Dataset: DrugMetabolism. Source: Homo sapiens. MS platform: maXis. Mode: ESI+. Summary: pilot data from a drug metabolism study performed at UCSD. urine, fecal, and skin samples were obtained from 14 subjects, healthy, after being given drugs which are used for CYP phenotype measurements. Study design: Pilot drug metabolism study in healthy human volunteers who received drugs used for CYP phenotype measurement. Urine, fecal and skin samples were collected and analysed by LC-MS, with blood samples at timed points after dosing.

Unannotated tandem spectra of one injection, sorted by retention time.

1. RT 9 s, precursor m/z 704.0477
{"mz": [83.0240, 84.0805, 624.0545, 644.0107, 645.0126, 646.0029], "intensity": [235, 235, 274, 9999, 1124, 531]}

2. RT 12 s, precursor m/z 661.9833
{"mz": [90.9758, 96.9189, 122.9250, 158.9629, 208.8882, 216.9230, 218.9172, 226.9479, 276.8857, 362.7923, 396.9854, 402.8290, 403.0034, 410.8484, 536.8957, 538.9857, 590.9194, 659.9825], "intensity": [785, 797, 785, 1727, 954, 2717, 797, 1485, 845, 797, 1268, 1244, 1473, 821, 833, 833, 906, 9999]}

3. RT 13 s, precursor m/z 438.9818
{"mz": [80.9473, 82.9446, 112.8990, 138.9045, 164.9284, 191.0363, 198.8628, 206.8988, 256.8207, 258.8149, 377.0331, 381.0221, 382.0167, 390.9814, 396.9892, 402.0299, 403.0050, 404.0063], "intensity": [1875, 544, 378, 401, 604, 333, 756, 635, 914, 567, 370, 1202, 348, 385, 1020, 333, 9999, 1716]}

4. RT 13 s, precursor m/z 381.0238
{"mz": [80.9460, 82.9443, 164.9266, 196.8627, 198.8625, 199.9881, 203.0515, 207.0248, 207.0479, 208.8849, 214.8898, 254.8300, 256.8132, 266.8482, 323.0200, 337.0376, 379.0130, 381.0238], "intensity": [650, 1170, 1030, 470, 1020, 530, 9999, 370, 390, 630, 500, 580, 410, 420, 520, 630, 380, 7177]}

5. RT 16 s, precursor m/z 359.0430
{"mz": [132.0006, 178.0118, 199.9888, 200.9995, 204.0220, 241.0162, 243.0291, 255.0314, 256.0340, 269.0455, 270.0499, 287.0583, 301.0375, 302.0407, 305.0755, 313.0345, 315.0603, 359.0432], "intensity": [235, 244, 838, 186, 683, 297, 155, 563, 168, 1583, 333, 403, 656, 177, 231, 164, 293, 9999]}

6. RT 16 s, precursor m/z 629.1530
{"mz": [315.0795, 337.0618, 338.0639, 339.0747, 629.1564], "intensity": [1705, 9999, 1092, 280, 743]}

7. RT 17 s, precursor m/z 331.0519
{"mz": [112.0080, 172.0307, 187.0428, 187.0769, 203.0540, 211.0735, 225.0537, 243.0652, 245.0464, 251.0432, 269.0444, 279.0910, 287.0546, 287.1182, 305.0622, 306.0702, 323.0714, 331.0540], "intensity": [294, 372, 280, 259, 1003, 245, 1297, 1346, 379, 330, 954, 372, 1115, 280, 1213, 519, 379, 9999]}

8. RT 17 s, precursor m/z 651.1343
{"mz": [301.0321, 315.0800, 316.0834, 337.0704, 359.0437, 360.0442, 375.0154, 403.0073, 651.1341], "intensity": [214, 9999, 906, 248, 6830, 710, 208, 750, 2179]}

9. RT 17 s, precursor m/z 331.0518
{"mz": [142.0149, 168.1105, 193.0598, 199.0749, 201.0542, 203.0491, 225.0582, 227.0616, 243.0651, 251.0328, 259.0580, 261.0757, 269.0403, 271.0198, 279.0828, 287.0559, 305.0652, 331.0525], "intensity": [316, 271, 316, 301, 271, 602, 889, 263, 911, 271, 324, 520, 557, 294, 286, 1371, 1732, 9999]}

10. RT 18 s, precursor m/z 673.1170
{"mz": [203.0515, 204.0262, 279.0626, 315.0801, 316.0778, 317.0778, 323.0216, 337.0620, 338.0617, 359.0437, 377.0161, 381.0248, 382.0291, 396.9858, 418.9825, 518.9216, 576.0187, 673.1165], "intensity": [583, 276, 224, 4548, 346, 241, 368, 6362, 469, 732, 250, 2746, 443, 272, 430, 281, 228, 9999]}

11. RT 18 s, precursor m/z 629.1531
{"mz": [203.0742, 204.0244, 315.0783, 337.0614, 338.0627, 629.1530], "intensity": [215, 260, 1063, 9999, 1485, 748]}

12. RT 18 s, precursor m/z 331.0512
{"mz": [143.0286, 150.9782, 157.0330, 168.0391, 181.0642, 198.0046, 207.0470, 225.0531, 243.0629, 251.0362, 261.0731, 262.0772, 269.0472, 287.0525, 287.1277, 305.0674, 306.0627, 331.0540], "intensity": [821, 850, 777, 909, 528, 425, 499, 997, 674, 454, 674, 454, 792, 2273, 586, 1744, 1027, 9999]}

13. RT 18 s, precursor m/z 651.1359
{"mz": [269.0498, 315.0337, 315.0800, 316.0804, 317.0915, 337.0594, 359.0445, 360.0493, 403.0043, 651.1351], "intensity": [283, 335, 9999, 727, 241, 347, 4953, 588, 250, 2489]}

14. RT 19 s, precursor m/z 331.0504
{"mz": [139.0962, 150.0562, 179.0356, 198.0036, 199.0771, 204.0612, 211.9910, 225.0524, 229.0733, 243.0643, 261.0714, 269.0410, 287.0525, 288.0554, 305.0676, 306.0662, 329.0954, 331.0527], "intensity": [288, 309, 247, 240, 508, 275, 261, 954, 254, 584, 330, 240, 1380, 364, 796, 364, 268, 9999]}

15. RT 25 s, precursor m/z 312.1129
{"mz": [86.0973, 88.0387, 132.1035, 133.1063, 136.0776, 146.0610, 150.0524, 182.0444, 191.0772, 192.0419, 192.0673, 208.9187, 225.0845, 237.0865, 276.0947, 277.0899, 309.8951], "intensity": [3386, 5322, 5322, 5644, 5644, 9999, 5483, 4677, 6772, 3386, 8710, 6288, 6611, 3386, 9193, 3547, 4194]}

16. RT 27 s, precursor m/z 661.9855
{"mz": [294.1389, 296.1678, 315.0794, 317.8337, 368.9977, 387.0190, 400.8350, 440.9930, 508.9024, 518.0982, 539.6971, 558.9807, 566.8975, 606.5722, 608.8780, 610.8795, 622.0420, 659.9873], "intensity": [570, 738, 3017, 675, 717, 738, 801, 823, 696, 633, 633, 570, 591, 570, 886, 844, 2827, 9999]}

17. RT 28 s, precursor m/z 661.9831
{"mz": [149.0181, 180.8912, 232.9213, 296.9828, 316.1004, 323.1467, 333.9915, 344.8753, 358.8478, 466.5566, 469.0941, 522.9868, 523.9841, 528.0544, 561.4423, 592.1401, 622.0250, 659.9843], "intensity": [458, 475, 511, 387, 493, 493, 651, 387, 423, 387, 440, 880, 458, 563, 598, 405, 1127, 9999]}

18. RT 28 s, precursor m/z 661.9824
{"mz": [80.9453, 315.0179, 315.0747, 366.1123, 381.0299, 396.8749, 475.9829, 483.8689, 498.9090, 536.9785, 545.8703, 558.0315, 575.9835, 577.4357, 622.0233, 658.7883, 659.9811, 661.9876], "intensity": [1163, 488, 1395, 861, 651, 604, 674, 767, 721, 674, 884, 907, 1139, 1186, 1256, 1116, 9999, 2790]}

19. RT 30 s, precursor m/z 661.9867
{"mz": [203.0554, 308.9452, 315.0745, 318.9852, 320.9803, 350.0128, 384.8622, 414.0892, 481.8506, 495.9499, 541.1235, 570.8748, 572.9773, 622.0279, 626.0246, 657.7344, 659.9846, 661.9875], "intensity": [903, 1084, 1144, 873, 1144, 1084, 873, 693, 663, 1054, 723, 663, 934, 1597, 663, 783, 9999, 964]}

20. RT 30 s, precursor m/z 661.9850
{"mz": [315.0878, 316.0993, 408.9804, 448.0484, 475.9902, 492.7949, 495.0722, 512.7468, 515.0388, 526.7181, 563.0192, 608.5613, 621.9927, 622.0330, 623.0230, 651.8032, 659.8484, 659.9849], "intensity": [3039, 618, 594, 522, 570, 618, 1069, 451, 570, 736, 546, 428, 736, 689, 665, 428, 831, 9999]}

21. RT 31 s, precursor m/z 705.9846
{"mz": [84.9091, 203.0529, 375.0085, 435.9879, 499.9460, 516.9297, 522.8601, 554.9049, 602.0478, 604.9370, 612.6933, 628.9954, 644.0118, 645.0099, 646.0089, 689.0077, 700.7836, 705.9835], "intensity": [410, 1177, 563, 512, 529, 410, 461, 699, 478, 375, 495, 512, 9999, 1963, 546, 614, 375, 1433]}

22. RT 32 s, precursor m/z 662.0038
{"mz": [203.0525, 279.0042, 294.0997, 315.0803, 325.0125, 359.0413, 403.0058, 414.8957, 416.8375, 484.9995, 541.0681, 542.9526, 557.9844, 592.7828, 598.9247, 622.0037, 622.0399, 659.9807], "intensity": [1799, 798, 572, 1922, 736, 470, 552, 757, 572, 511, 552, 491, 491, 552, 532, 613, 1166, 9999]}

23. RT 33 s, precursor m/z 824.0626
{"mz": [80.9491, 192.0614, 203.0577, 207.0916, 360.0737, 444.9139, 460.8955, 478.7217, 518.9297, 523.9207, 644.0137, 644.9393, 652.9341, 672.7147, 722.0466, 748.9124, 784.8269, 790.9150], "intensity": [1218, 870, 696, 782, 754, 1044, 696, 898, 812, 898, 9999, 724, 782, 956, 840, 754, 812, 812]}

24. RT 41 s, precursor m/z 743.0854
{"mz": [122.0577, 126.0218, 197.1436, 210.0491, 368.9931, 388.0287, 411.9910, 450.7732, 523.9720, 570.6805, 580.1215, 606.3600, 623.0240, 644.0130, 645.0157, 672.0435, 716.3400, 719.9565], "intensity": [1042, 535, 620, 1633, 760, 1070, 845, 563, 901, 648, 620, 958, 929, 9999, 563, 648, 620, 563]}

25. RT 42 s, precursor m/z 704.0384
{"mz": [80.9454, 82.9437, 403.9874, 539.8999, 581.7812, 584.0272, 605.0479, 618.0318, 644.0129, 645.0071, 646.0342, 661.8521, 685.0610], "intensity": [300, 582, 466, 449, 300, 732, 549, 699, 9999, 2096, 549, 383, 399]}

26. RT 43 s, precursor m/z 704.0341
{"mz": [80.9467, 83.0253, 84.0865, 184.0952, 268.9911, 335.0881, 390.9666, 430.9616, 554.6206, 578.4116, 582.0019, 582.8555, 583.7670, 614.7399, 622.9619, 643.8132, 644.0121, 645.0046], "intensity": [492, 441, 492, 341, 240, 315, 265, 328, 303, 403, 378, 227, 214, 252, 265, 504, 9999, 2307]}

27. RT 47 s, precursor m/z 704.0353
{"mz": [84.0794, 85.0802, 190.9500, 269.9387, 382.8522, 406.8459, 438.9295, 476.7974, 492.7035, 570.7973, 608.7880, 622.0193, 644.0121, 644.4699, 644.8014, 645.0122, 646.0179, 648.9891], "intensity": [416, 270, 394, 371, 371, 551, 270, 405, 270, 382, 292, 292, 9999, 315, 349, 1766, 945, 270]}

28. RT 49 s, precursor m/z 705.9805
{"mz": [82.9491, 84.0784, 90.9821, 235.0804, 403.7949, 491.0080, 518.9255, 522.9578, 526.8473, 596.8558, 602.0204, 604.7464, 622.0394, 628.8978, 644.0091, 645.0157, 646.0190, 705.9850], "intensity": [321, 597, 340, 248, 257, 248, 257, 294, 367, 330, 285, 248, 321, 377, 9999, 2663, 294, 1267]}

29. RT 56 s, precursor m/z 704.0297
{"mz": [245.9189, 273.2359, 393.9713, 420.8826, 434.8596, 464.9945, 470.2930, 583.7294, 584.7947, 602.0208, 607.9075, 631.8315, 639.9739, 642.7083, 644.0117, 645.0122, 645.0689, 645.9990], "intensity": [393, 254, 355, 330, 355, 457, 343, 419, 343, 292, 406, 292, 368, 520, 9999, 1129, 431, 762]}

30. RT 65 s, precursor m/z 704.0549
{"mz": [84.0822, 438.9717, 448.9324, 458.9018, 460.8871, 536.8925, 554.6491, 602.0068, 613.9885, 622.0256, 623.9965, 624.7108, 641.9349, 643.9196, 644.0084, 645.0126, 653.6605, 660.9367], "intensity": [417, 258, 347, 417, 585, 268, 317, 476, 238, 436, 268, 238, 367, 337, 9999, 1835, 278, 238]}

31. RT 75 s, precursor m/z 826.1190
{"mz": [189.0777, 205.0957, 207.1038, 357.9594, 444.8023, 481.9366, 540.0060, 608.0343, 622.0273, 622.2679, 623.0374, 629.1401, 638.9512, 662.8167, 751.2519, 763.9620, 767.0908, 783.0527], "intensity": [357, 3415, 507, 562, 439, 370, 727, 357, 9999, 439, 2153, 411, 411, 425, 439, 576, 453, 480]}

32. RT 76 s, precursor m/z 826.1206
{"mz": [188.0324, 188.0709, 189.0774, 203.0509, 205.0976, 206.0994, 207.1071, 349.9628, 351.8868, 455.9887, 622.0286, 623.0355, 623.0794, 641.0644, 642.8223, 644.0070, 708.6129, 787.2006], "intensity": [394, 3774, 510, 539, 3178, 510, 641, 423, 350, 481, 9999, 1793, 991, 379, 539, 641, 597, 379]}

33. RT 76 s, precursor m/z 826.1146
{"mz": [188.0672, 188.1862, 189.0744, 205.0643, 205.0977, 206.0991, 207.0728, 218.9257, 226.9545, 249.0610, 477.9765, 601.8726, 621.8943, 622.0285, 623.0311, 644.0180, 713.9720, 747.0338], "intensity": [2463, 424, 462, 481, 4118, 520, 327, 327, 510, 414, 395, 337, 549, 9999, 2368, 1328, 424, 539]}

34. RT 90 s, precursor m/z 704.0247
{"mz": [83.0219, 86.0982, 354.0825, 550.8904, 602.0272, 632.8275, 634.9173, 638.9100, 643.7631, 643.9346, 644.0123, 644.2483, 644.9539, 645.0184, 645.2304, 646.0074, 657.9904], "intensity": [467, 424, 228, 272, 250, 217, 261, 206, 283, 326, 9999, 228, 304, 1554, 261, 315, 250]}

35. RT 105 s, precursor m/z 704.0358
{"mz": [83.0223, 86.0957, 288.9843, 322.9554, 393.9339, 420.2547, 548.0719, 602.0210, 603.0214, 620.8658, 644.0096, 644.8980, 645.0188, 662.0353, 685.9727], "intensity": [333, 225, 421, 431, 342, 284, 342, 704, 323, 264, 9999, 421, 2427, 206, 284]}

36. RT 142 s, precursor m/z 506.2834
{"mz": [116.0672, 129.1012, 159.0943, 216.1289, 244.1290, 288.1978, 292.9616, 346.1456, 431.2986, 448.2780, 459.2442, 459.9183, 462.7668, 469.0846, 488.2598, 488.3177, 501.7693, 506.2795], "intensity": [1053, 906, 1023, 1637, 1082, 1578, 1053, 965, 965, 2368, 1053, 1404, 1345, 1578, 1111, 936, 1433, 9999]}

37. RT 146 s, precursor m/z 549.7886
{"mz": [85.0325, 92.8833, 110.0700, 152.1124, 157.1046, 159.0928, 175.1215, 190.0489, 238.0151, 283.1156, 296.1543, 313.1850, 316.1331, 357.1435, 373.0220, 405.0260, 547.3398, 549.7883], "intensity": [622, 686, 2264, 494, 510, 941, 718, 510, 654, 590, 925, 558, 638, 702, 510, 510, 526, 9999]}

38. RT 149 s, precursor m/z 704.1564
{"mz": [91.0373, 101.0749, 121.0272, 173.1275, 179.0524, 197.0381, 204.0894, 214.0686, 215.0527, 256.0782, 274.0907, 306.6667, 420.7320, 483.9526, 607.6597, 643.9557, 644.0123, 645.0155], "intensity": [579, 554, 731, 680, 453, 453, 478, 617, 630, 554, 3552, 491, 668, 491, 466, 1070, 9999, 1398]}

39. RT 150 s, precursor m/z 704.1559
{"mz": [83.0109, 144.0634, 155.0822, 173.1252, 186.0802, 197.0414, 226.1587, 274.0901, 285.1371, 366.1403, 449.9699, 606.4788, 607.6633, 608.0029, 624.8274, 643.5009, 644.0121, 645.0106], "intensity": [676, 1120, 868, 1525, 850, 714, 734, 5673, 753, 656, 695, 656, 1081, 1680, 830, 676, 9999, 2008]}

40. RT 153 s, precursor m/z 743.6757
{"mz": [83.0223, 90.9747, 112.0823, 134.9984, 278.1339, 319.1324, 337.1546, 449.0222, 567.5994, 577.2321, 578.3015, 629.6494, 643.8090, 680.3432, 732.0053, 735.3082, 737.6739, 743.6770], "intensity": [1256, 989, 1096, 1177, 989, 962, 1203, 1123, 1150, 1096, 1444, 1658, 1230, 1123, 1069, 1550, 1363, 9999]}

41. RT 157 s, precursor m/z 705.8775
{"mz": [173.1280, 183.1089, 188.9125, 201.1245, 234.1301, 294.1104, 439.2188, 455.7491, 481.3801, 594.9808, 595.3198, 600.9345, 612.3374, 613.6592, 618.9982, 629.8155, 643.9025, 644.0083], "intensity": [720, 496, 560, 1056, 704, 512, 464, 656, 544, 576, 624, 560, 656, 624, 480, 480, 592, 9999]}

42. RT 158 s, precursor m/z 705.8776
{"mz": [80.9497, 157.0665, 220.0910, 322.1680, 346.8863, 355.2039, 406.8991, 524.1474, 564.8672, 572.7251, 587.3309, 587.6536, 644.0118, 644.9501, 645.0197, 656.1459, 697.5673, 703.4493], "intensity": [911, 576, 595, 576, 558, 502, 520, 520, 558, 520, 576, 1097, 9999, 576, 2397, 967, 558, 762]}

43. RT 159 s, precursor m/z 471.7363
{"mz": [86.0962, 132.1010, 158.9728, 170.0651, 188.9179, 240.9617, 245.1839, 257.0749, 296.1520, 297.1253, 299.1295, 307.0278, 397.1956, 397.6965, 406.1967, 437.1914, 462.7429, 468.0034], "intensity": [9999, 5371, 972, 1114, 943, 943, 2885, 1086, 1114, 1200, 914, 1086, 972, 2029, 1914, 1171, 1000, 972]}

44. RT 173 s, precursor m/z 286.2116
{"mz": [80.9472, 97.1009, 153.0529, 181.9856, 227.1279, 245.9567, 255.0908, 257.0413, 281.9995], "intensity": [5143, 5427, 3428, 4429, 9999, 4429, 4285, 2428, 9282]}

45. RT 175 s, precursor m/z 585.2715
{"mz": [83.0165, 106.0293, 145.0882, 197.1060, 269.1464, 285.1226, 286.1231, 287.1446, 299.1414, 300.1405, 313.0947, 427.9588, 453.6720, 476.0007, 550.2595, 568.2604, 569.2485, 585.2773], "intensity": [920, 1120, 920, 948, 1006, 6005, 948, 1466, 5141, 1265, 1120, 1178, 977, 1006, 1092, 2156, 2614, 9999]}

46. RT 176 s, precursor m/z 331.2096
{"mz": [99.0415, 132.9945, 173.0807, 220.8935, 225.0662, 226.1846, 251.0254, 255.1092, 265.1927, 273.1042, 283.1104, 290.9630, 290.9915, 294.9322, 295.2123, 300.1247, 313.2230, 331.2061], "intensity": [719, 784, 697, 676, 806, 850, 414, 762, 828, 1089, 1372, 719, 632, 588, 980, 806, 719, 9999]}

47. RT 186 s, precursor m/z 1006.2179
{"mz": [120.0814, 253.1978, 378.2412, 415.2647, 525.0297, 623.9905, 633.8344, 640.8847, 642.5923, 644.0113, 645.0129, 645.5364, 646.0116, 677.9647, 726.8698, 783.3780, 851.2865, 874.3906], "intensity": [927, 769, 592, 908, 572, 612, 631, 789, 2091, 9999, 1656, 651, 552, 730, 532, 552, 552, 612]}

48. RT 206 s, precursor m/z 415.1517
{"mz": [129.8739, 142.9381, 145.0984, 160.9432, 190.1618, 241.9286, 256.2154, 258.9247, 269.2312, 279.2265, 314.9609, 339.2714, 353.0480, 354.0333, 370.8904, 373.9884, 391.9627, 415.1512], "intensity": [951, 9999, 781, 707, 781, 1048, 2341, 951, 707, 1097, 707, 805, 732, 854, 829, 732, 683, 1756]}

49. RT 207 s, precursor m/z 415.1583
{"mz": [93.0684, 136.1128, 142.9381, 155.1035, 236.1044, 238.1440, 259.2648, 300.8540, 321.2502, 337.8700, 349.8971, 352.9380, 355.0095, 369.1114, 381.2878, 400.2417], "intensity": [536, 674, 9999, 595, 754, 575, 476, 575, 496, 337, 674, 615, 933, 635, 893, 456]}

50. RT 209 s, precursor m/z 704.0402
{"mz": [102.0523, 124.0361, 151.1108, 173.0751, 215.1428, 250.0777, 268.1407, 294.8803, 476.8875, 528.3280, 528.8295, 593.8137, 618.7794, 644.0128, 645.0209, 670.9446, 683.0089, 697.0039], "intensity": [956, 729, 1002, 729, 934, 752, 956, 1457, 774, 752, 615, 684, 660, 9999, 2961, 660, 911, 615]}

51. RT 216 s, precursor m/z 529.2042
{"mz": [143.0585, 238.8527, 238.9039, 250.1730, 303.1820, 319.2181, 329.9570, 353.1753, 353.2298, 354.1790, 361.0922, 368.7950, 384.1634, 435.0188, 440.5222, 484.2043, 497.7784, 529.2101], "intensity": [1036, 897, 1008, 1428, 1036, 924, 840, 2044, 1737, 1232, 1092, 952, 897, 1092, 1036, 1372, 924, 9999]}

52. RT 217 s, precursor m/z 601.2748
{"mz": [83.0270, 198.1037, 225.1099, 285.1205, 287.1321, 299.1383, 300.1421, 301.1237, 303.0446, 303.1323, 304.1341, 332.9589, 396.7915, 451.1093, 541.0586, 558.0352, 562.9395, 601.2729], "intensity": [682, 714, 519, 1835, 568, 9999, 2029, 665, 633, 1932, 812, 665, 487, 519, 503, 471, 487, 1608]}

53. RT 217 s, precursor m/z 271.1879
{"mz": [177.1306, 195.1391, 255.1543, 271.1872], "intensity": [461, 1028, 553, 9999]}

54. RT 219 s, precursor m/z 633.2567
{"mz": [155.0101, 222.8830, 247.0219, 271.1080, 283.3062, 299.1368, 301.1232, 304.1243, 312.1148, 319.1304, 327.1240, 328.1276, 412.1639, 494.1991, 509.1013, 586.7095, 616.2305, 633.2487], "intensity": [1133, 1294, 1133, 1554, 1650, 6957, 1423, 1133, 1521, 1133, 1650, 1456, 1100, 1294, 1327, 1230, 1262, 9999]}

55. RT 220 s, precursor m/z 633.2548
{"mz": [99.9742, 156.9670, 162.0786, 205.0987, 218.9958, 228.1019, 238.1081, 287.1346, 299.1005, 299.1374, 301.1600, 327.1006, 383.9073, 396.1002, 427.1512, 469.0234, 608.0502, 633.2592], "intensity": [530, 506, 410, 723, 422, 458, 747, 747, 446, 2915, 458, 687, 458, 482, 422, 422, 482, 9999]}

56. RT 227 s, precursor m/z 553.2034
{"mz": [205.1254, 235.0214, 260.9137, 329.1657, 377.1334, 377.1664, 378.1840, 398.9763, 414.4972, 415.1880, 418.1597, 434.9578, 447.1454, 448.1776, 509.1708, 519.0463, 551.2317, 553.2026], "intensity": [665, 665, 608, 646, 798, 4257, 1027, 627, 703, 779, 589, 627, 608, 589, 608, 608, 798, 9999]}

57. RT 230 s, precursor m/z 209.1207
{"mz": [139.0391, 140.0483, 143.0109, 153.0522, 162.0086, 193.1296, 209.1191], "intensity": [1221, 935, 623, 2649, 831, 1091, 9999]}

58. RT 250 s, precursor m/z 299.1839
{"mz": [131.0170, 138.8986, 140.0354, 167.0146, 167.1444, 191.1794, 194.9096, 253.1811, 261.2223, 264.0055, 282.2760, 299.1833], "intensity": [678, 372, 613, 831, 613, 613, 919, 875, 788, 438, 1116, 9999]}

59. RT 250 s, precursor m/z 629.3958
{"mz": [158.0914, 286.8687, 313.1643, 344.8955, 357.2046, 363.1608, 382.2410, 395.2727, 446.9079, 448.7986, 451.2505, 471.0048, 506.1855, 513.1452, 570.2485, 585.1871, 592.2437, 629.3934], "intensity": [1006, 710, 621, 680, 621, 858, 858, 592, 1036, 858, 976, 769, 828, 1213, 1332, 799, 947, 9999]}

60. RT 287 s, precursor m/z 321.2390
{"mz": [185.1078, 229.9423, 259.2024, 265.1204, 280.8884, 299.1282, 303.2430, 319.2292, 321.2372], "intensity": [1136, 649, 876, 714, 552, 584, 1201, 3149, 9999]}

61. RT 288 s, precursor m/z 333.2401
{"mz": [83.0834, 149.1416, 151.0460, 212.2429, 240.2661, 247.0308, 259.1189, 293.1994, 331.2029, 331.2585, 333.2399], "intensity": [968, 941, 860, 806, 752, 457, 645, 430, 779, 1022, 9999]}

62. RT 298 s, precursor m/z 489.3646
{"mz": [121.1029, 142.1307, 207.1362, 243.1383, 252.1790, 287.2344, 291.1849, 293.2113, 299.2574, 309.0731, 313.2658, 324.2957, 371.8462, 396.0675, 411.3532, 426.9728, 487.3408, 489.3575], "intensity": [1203, 1134, 1374, 1615, 1100, 962, 1031, 1168, 2199, 1512, 1374, 997, 1031, 1272, 1478, 1031, 9999, 4260]}

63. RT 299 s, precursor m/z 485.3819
{"mz": [133.0884, 179.1460, 217.1756, 233.2230, 245.2274, 291.2389, 318.2183, 319.2282, 372.9175, 396.3495, 413.3462, 425.3577, 431.3440, 447.3478, 449.3623, 455.3198, 467.3689, 482.3646], "intensity": [4826, 4023, 3908, 4138, 5400, 7240, 3908, 4597, 4826, 4023, 4138, 3794, 8964, 9999, 7817, 3908, 7358, 5288]}

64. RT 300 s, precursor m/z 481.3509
{"mz": [123.0794, 171.1156, 216.1840, 219.1368, 244.9478, 285.1259, 292.2006, 325.2049, 339.2514, 340.1911, 367.9121, 447.1858, 447.3766, 465.3652, 467.3807, 478.3218, 479.3734, 481.3505], "intensity": [687, 923, 815, 751, 687, 773, 687, 708, 1416, 751, 944, 687, 751, 987, 1223, 773, 1052, 9999]}

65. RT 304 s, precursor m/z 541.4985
{"mz": [257.2672, 268.2794, 277.0755, 277.2467, 301.1347, 327.1474, 339.1609, 343.2162, 345.2326, 388.8933, 398.7429, 486.2840, 504.2406, 512.3463, 523.4982, 539.3369, 539.3661, 541.5023], "intensity": [1120, 906, 693, 773, 746, 853, 746, 746, 746, 1280, 693, 773, 880, 853, 1839, 906, 987, 9999]}

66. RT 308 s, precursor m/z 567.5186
{"mz": [91.0749, 237.8397, 249.1786, 281.2954, 282.2771, 291.2214, 299.3045, 300.3087, 310.3102, 331.2212, 373.2159, 405.3682, 535.3495, 549.4507, 565.3659, 565.4156, 565.5616, 567.5179], "intensity": [1238, 1269, 1206, 1460, 1587, 1079, 1301, 2412, 2697, 1269, 1111, 1269, 2475, 1650, 2063, 2253, 1745, 9999]}

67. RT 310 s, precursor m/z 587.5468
{"mz": [121.1011, 249.0462, 305.2438, 321.2362, 325.2049, 336.2264, 363.1582, 373.1765, 468.3058, 513.1526, 531.5288, 532.2469, 547.2974, 551.4207, 552.9423, 558.0251, 585.4061, 587.5474], "intensity": [1349, 1150, 2301, 1111, 1666, 1310, 1507, 1507, 1349, 1269, 1983, 1507, 1111, 1230, 1269, 1310, 1269, 9999]}

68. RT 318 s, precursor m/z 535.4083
{"mz": [140.1540, 161.1326, 225.1092, 255.1610, 294.2365, 299.3040, 305.7303, 310.1761, 339.2509, 354.3145, 391.3579, 435.3335, 485.3987, 501.4133, 503.4075, 521.4221, 532.3666, 533.3781], "intensity": [1330, 2560, 1603, 1774, 1467, 2217, 1638, 1740, 9999, 1433, 2797, 1706, 1808, 1501, 2866, 3786, 1330, 7471]}

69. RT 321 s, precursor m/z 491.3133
{"mz": [148.1225, 237.1914, 263.1964, 269.1423, 317.1496, 327.2315, 333.2759, 362.2257, 393.3637, 403.3130, 405.2946, 411.3744, 424.3552, 461.2240, 468.2131, 473.3657, 489.3496, 491.3195], "intensity": [1384, 1692, 2076, 1846, 1846, 1730, 1885, 1384, 1423, 1539, 1655, 1384, 1769, 1423, 1769, 1769, 9999, 4693]}

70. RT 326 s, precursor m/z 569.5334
{"mz": [97.1014, 141.0902, 157.0861, 209.0319, 283.2766, 300.2989, 389.1626, 407.3148, 532.4523, 533.3443, 535.3335, 549.4448, 550.4459, 551.5136, 566.4422, 566.5660, 567.3386, 569.5336], "intensity": [671, 393, 565, 536, 527, 383, 479, 565, 575, 508, 680, 489, 393, 1188, 795, 996, 622, 9999]}

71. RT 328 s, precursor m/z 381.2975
{"mz": [105.0466, 154.9764, 170.9907, 185.0099, 189.0079, 195.0679, 213.0330, 225.0385, 227.0623, 237.1172, 249.0675, 267.0912, 337.1674, 338.3473, 339.1876, 341.1729, 357.1982, 381.2983], "intensity": [280, 250, 286, 519, 322, 483, 304, 274, 268, 286, 274, 298, 435, 388, 823, 376, 1049, 9999]}

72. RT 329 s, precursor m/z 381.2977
{"mz": [109.1028, 113.0784, 122.9751, 172.9911, 185.0083, 189.0072, 199.0234, 203.0240, 229.0601, 267.0843, 337.1701, 339.1833, 341.1698, 357.1999, 359.1865, 379.1443, 379.2827, 381.3011], "intensity": [643, 758, 692, 873, 791, 873, 906, 2141, 873, 824, 791, 2075, 1235, 1483, 1516, 725, 676, 9999]}

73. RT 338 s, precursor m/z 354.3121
{"mz": [77.0051, 95.0129, 97.0456, 113.0759, 117.0755, 127.0941, 131.0904, 225.2110, 251.0904, 313.2905, 313.3643, 315.2928, 329.2814, 331.2573, 331.3034, 332.3045, 349.3158, 354.3153], "intensity": [3056, 1111, 1049, 1636, 2314, 1111, 1019, 1019, 1203, 5185, 1235, 1049, 1049, 1049, 9999, 5029, 3025, 7685]}

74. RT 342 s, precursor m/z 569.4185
{"mz": [165.0947, 187.0411, 203.1237, 253.2104, 282.2783, 283.2837, 285.2899, 310.3152, 311.3133, 327.3355, 367.3346, 401.7323, 532.4398, 533.4679, 536.3425, 549.4550, 566.5801, 569.4180], "intensity": [1078, 1405, 1078, 2091, 1307, 2190, 1274, 1699, 1666, 1209, 1177, 1372, 1568, 1863, 2091, 1503, 3105, 9999]}
